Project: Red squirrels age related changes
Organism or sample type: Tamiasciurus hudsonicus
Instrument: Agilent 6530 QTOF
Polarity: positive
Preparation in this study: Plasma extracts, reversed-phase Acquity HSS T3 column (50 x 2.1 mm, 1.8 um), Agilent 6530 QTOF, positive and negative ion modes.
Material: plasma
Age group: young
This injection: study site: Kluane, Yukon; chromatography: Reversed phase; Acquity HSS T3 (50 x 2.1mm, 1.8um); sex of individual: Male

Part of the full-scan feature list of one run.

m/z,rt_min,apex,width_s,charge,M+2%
476.221,16.52,5.0e3,5,2,-
501.215,16.52,4.2e3,6,-,-
421.227,16.52,3.5e3,6,1,-
439.221,16.53,6.0e3,2,1,-
211.131,16.54,3.8e3,5,-,-
376.269,16.56,5.7e3,6,-,-
939.094,16.56,3.4e3,8,3,-
277.180,16.57,6.5e3,6,1,-
939.083,16.57,3.9e3,7,3,-
299.171,16.58,3.7e3,4,-,-
193.122,16.58,3.3e3,6,-,-
271.190,16.60,4.0e3,6,1,-
429.219,16.60,3.9e3,4,1,-
293.174,16.61,9.8e3,5,1,-
451.195,16.62,3.6e3,5,1,-
237.151,16.63,3.3e3,6,-,-
404.207,16.64,1.8e4,5,1,6
313.165,16.64,4.2e3,5,-,-
418.224,16.64,3.4e3,5,1,18
290.210,16.64,4.3e3,6,-,-
330.264,16.65,8.1e3,9,-,-
267.158,16.66,1.0e4,9,1,-
223.168,16.69,1.7e4,5,1,-
439.195,16.69,1.1e4,5,-,-
535.253,16.69,1.0e4,5,1,-
459.239,16.69,4.9e3,5,1,-
219.174,16.69,3.3e3,5,-,-
283.196,16.70,1.2e4,5,1,-
339.153,16.70,8.5e3,5,-,-
428.301,16.70,5.6e3,5,1,-
318.228,16.71,1.7e4,4,1,6
265.180,16.71,1.2e4,5,1,-
648.338,16.71,1.1e4,5,1,11
170.078,16.71,5.8e3,5,2,-
354.115,16.71,4.6e3,4,-,-
355.122,16.71,4.2e3,6,1,28
670.322,16.71,3.9e3,5,1,19
345.170,16.71,3.2e3,4,-,-
195.138,16.72,1.6e4,6,1,-
227.165,16.72,1.3e4,6,-,-
235.132,16.74,7.8e3,4,1,-
253.143,16.74,1.1e4,6,-,-
213.150,16.74,9.4e3,5,1,-
271.088,16.75,4.5e3,5,1,-
337.235,16.75,4.4e3,4,1,-
389.230,16.77,5.0e3,5,1,-
194.118,16.79,1.1e4,6,-,-
303.160,16.79,4.5e3,3,-,-
295.189,16.81,1.6e4,5,1,-
176.115,16.82,5.9e3,5,-,-
201.184,16.83,4.7e3,8,1,-
197.095,16.83,3.4e3,5,1,-
345.207,16.83,3.3e3,7,-,-
661.355,16.84,3.3e3,5,1,-
167.013,16.84,5.3e3,130,-,-
342.264,16.85,5.4e3,6,1,-
142.966,16.87,5.5e3,134,-,-
137.132,16.87,5.2e3,6,1,-
179.142,16.87,3.8e3,4,-,-
221.154,16.88,9.1e3,5,1,-
168.579,16.88,5.0e3,5,2,-
148.064,16.88,4.9e3,5,-,-
237.151,16.88,3.9e3,5,-,-
239.165,16.89,1.9e4,5,1,-
235.132,16.89,1.5e4,6,1,-
142.968,16.89,4.1e3,7,-,-
259.189,16.89,3.4e3,6,1,-
241.179,16.89,4.3e3,5,1,-
274.202,16.89,3.6e3,6,-,-
477.250,16.90,1.2e4,5,1,-
517.241,16.90,5.3e3,5,1,-
257.116,16.90,3.4e3,7,-,-
479.239,16.92,1.5e4,4,1,-
457.244,16.92,1.3e4,5,1,10
458.245,16.92,3.7e3,5,1,-
357.203,16.92,3.5e3,7,1,-
223.167,16.94,8.4e3,5,-,-
201.185,16.94,4.1e3,6,1,-
329.189,16.94,3.9e3,5,1,-
353.230,16.95,1.1e4,8,1,-
288.290,16.97,6.5e3,5,-,-
321.242,16.99,5.2e3,4,1,-
303.230,16.99,4.0e3,9,1,-
369.191,16.99,3.7e3,7,1,-
399.112,17.00,7.3e3,6,1,-
398.104,17.00,5.4e3,5,-,-
351.215,17.00,4.0e3,5,-,-
383.148,17.00,3.7e3,4,-,-
327.182,17.01,1.4e4,5,1,-
429.146,17.01,5.4e3,4,1,-
125.132,17.01,5.0e3,5,-,-
151.148,17.01,3.9e3,5,-,-
192.074,17.02,1.2e4,5,2,-
479.265,17.02,7.8e3,26,-,-
345.196,17.02,3.7e3,7,-,-
257.176,17.03,3.2e3,6,-,-
592.369,17.04,8.1e3,5,1,11
240.195,17.04,3.3e3,5,-,-
143.961,17.04,7.5e3,39,-,-
313.180,17.04,3.8e3,3,-,-
